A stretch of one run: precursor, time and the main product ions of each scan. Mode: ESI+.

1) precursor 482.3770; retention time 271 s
371.300=4%;323.277=27%;322.274=100%;285.241=7%;273.181=7%;259.167=4%;243.142=4%;236.236=5%;222.092=4%;203.141=4%;197.099=4%;195.003=13%;190.132=4%;189.128=40%;185.078=4%;184.074=22%;176.996=5%;175.115=5%;160.119=4%;149.132=4%;149.096=54%;125.004=8%;121.103=9%;104.109=12%;99.061=4%;98.061=5%;95.084=4%;86.055=5%

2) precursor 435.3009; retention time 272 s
433.255=98%;390.172=14%;379.297=14%;377.260=39%;376.284=17%;375.252=50%;373.235=49%;357.239=52%;337.201=14%;334.247=27%;333.241=100%;332.226=15%;331.221=34%;323.176=19%;313.195=14%;295.153=15%;277.123=14%;227.100=14%;209.122=16%;191.104=22%;177.090=19%;173.134=14%;161.135=19%;159.116=15%;151.073=16%;147.116=43%;136.120=18%;107.086=23%

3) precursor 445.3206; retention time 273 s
428.287=30%;427.284=100%;410.273=14%;409.273=55%;391.264=22%;331.226=26%;313.216=17%;311.200=16%;301.181=28%;283.169=21%;265.159=25%;245.154=22%;241.160=10%;227.144=28%;223.148=12%;215.143=12%;203.141=15%;197.131=15%;195.116=11%;185.132=15%;183.120=14%;181.122=18%;173.095=28%;165.127=17%;161.095=13%;143.086=10%;121.065=14%;109.065=18%

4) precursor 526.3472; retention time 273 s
373.274=7%;356.266=10%;355.263=48%;338.258=6%;337.252=27%;327.268=4%;319.243=9%;310.262=24%;309.258=100%;259.168=6%;245.155=7%;241.196=4%;227.179=7%;227.144=7%;215.180=9%;213.163=10%;209.133=5%;201.164=10%;199.148=14%;187.149=5%;185.133=6%;161.131=6%;159.118=6%;149.133=16%;147.116=8%;146.104=4%;145.101=32%;136.039=4%

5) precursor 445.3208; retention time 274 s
428.289=29%;427.285=100%;410.278=15%;409.275=52%;391.264=19%;331.227=28%;313.217=15%;311.202=18%;301.181=24%;283.170=24%;265.159=23%;245.155=18%;241.160=11%;227.144=31%;215.144=12%;185.132=15%;183.138=13%;183.118=15%;181.122=19%;173.097=23%;171.117=11%;165.127=21%;161.097=13%;159.081=12%;145.101=14%;125.095=12%;121.065=17%;109.064=19%

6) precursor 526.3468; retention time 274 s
464.269=6%;373.276=6%;356.267=11%;355.263=36%;338.254=5%;337.252=24%;331.227=4%;327.269=4%;319.242=7%;310.261=25%;309.258=100%;259.167=4%;255.175=4%;245.156=5%;227.179=7%;227.144=5%;215.179=11%;213.163=8%;201.165=12%;199.148=13%;185.132=5%;161.133=5%;159.117=8%;149.133=14%;147.116=8%;145.101=30%;136.039=4%;107.086=5%

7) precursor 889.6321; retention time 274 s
447.303=5%;446.299=26%;445.295=100%;428.286=6%;427.285=16%;409.273=4%;332.232=6%;331.227=26%;313.218=3%;295.205=6%

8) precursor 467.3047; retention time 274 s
450.300=2%;350.296=3%;348.262=3%;304.303=2%;285.239=4%;258.110=3%;201.164=2%;196.064=3%;191.110=3%;185.075=7%;184.074=100%;151.072=4%;150.090=2%;147.120=3%;124.998=6%;104.107=16%

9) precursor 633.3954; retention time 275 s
576.364=39%;467.272=25%;456.319=35%;445.295=24%;411.260=42%;274.111=58%;211.147=35%;185.133=43%;183.066=31%;171.120=28%;166.094=32%;165.092=28%;164.037=51%;163.038=27%;159.118=27%;157.101=25%;157.051=32%;153.038=32%;148.096=36%;144.103=68%;143.086=31%;131.085=26%;130.083=26%;122.025=70%;121.102=26%;119.082=33%;85.028=100%;79.056=32%

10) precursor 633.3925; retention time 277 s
577.368=29%;576.373=36%;472.339=38%;412.254=37%;411.251=53%;379.277=28%;274.110=100%;185.132=35%;183.068=68%;173.134=25%;164.041=39%;159.119=42%;157.052=56%;148.097=49%;145.099=79%;144.103=100%;143.085=44%;131.086=51%;130.086=70%;122.023=67%;119.085=29%;117.072=28%;107.086=26%;106.070=32%;95.089=29%;93.070=29%;85.026=69%;84.080=26%

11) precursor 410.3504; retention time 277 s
357.242=4%;339.225=11%;331.224=4%;317.203=4%;312.197=4%;281.131=3%;252.268=4%;251.253=14%;250.253=100%;250.211=6%;227.195=4%;227.099=5%;195.095=4%;180.079=6%;161.137=4%;159.115=3%;152.069=4%;135.116=3%;129.067=4%;125.057=3%;98.986=3%

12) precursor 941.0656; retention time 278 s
938.639=3%;937.624=5%;846.413=3%;713.365=3%;545.237=3%;500.276=3%;499.282=7%;481.251=3%;479.183=3%;463.222=3%;436.227=4%;428.254=4%;410.252=4%;316.151=5%;311.170=5%;300.154=6%;298.142=10%;285.165=3%;268.171=3%;242.186=8%;209.093=15%;205.111=3%;188.108=7%;187.109=100%;187.079=6%;181.104=4%;129.100=15%;84.042=3%

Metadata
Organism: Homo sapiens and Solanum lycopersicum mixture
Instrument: maXis
Study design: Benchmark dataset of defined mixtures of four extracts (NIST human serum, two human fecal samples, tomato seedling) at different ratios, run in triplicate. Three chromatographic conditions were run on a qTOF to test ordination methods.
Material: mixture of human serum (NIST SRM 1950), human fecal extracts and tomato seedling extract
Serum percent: 25
Extract: 70/30 methanol/water, SPE Oasis HLB
Title: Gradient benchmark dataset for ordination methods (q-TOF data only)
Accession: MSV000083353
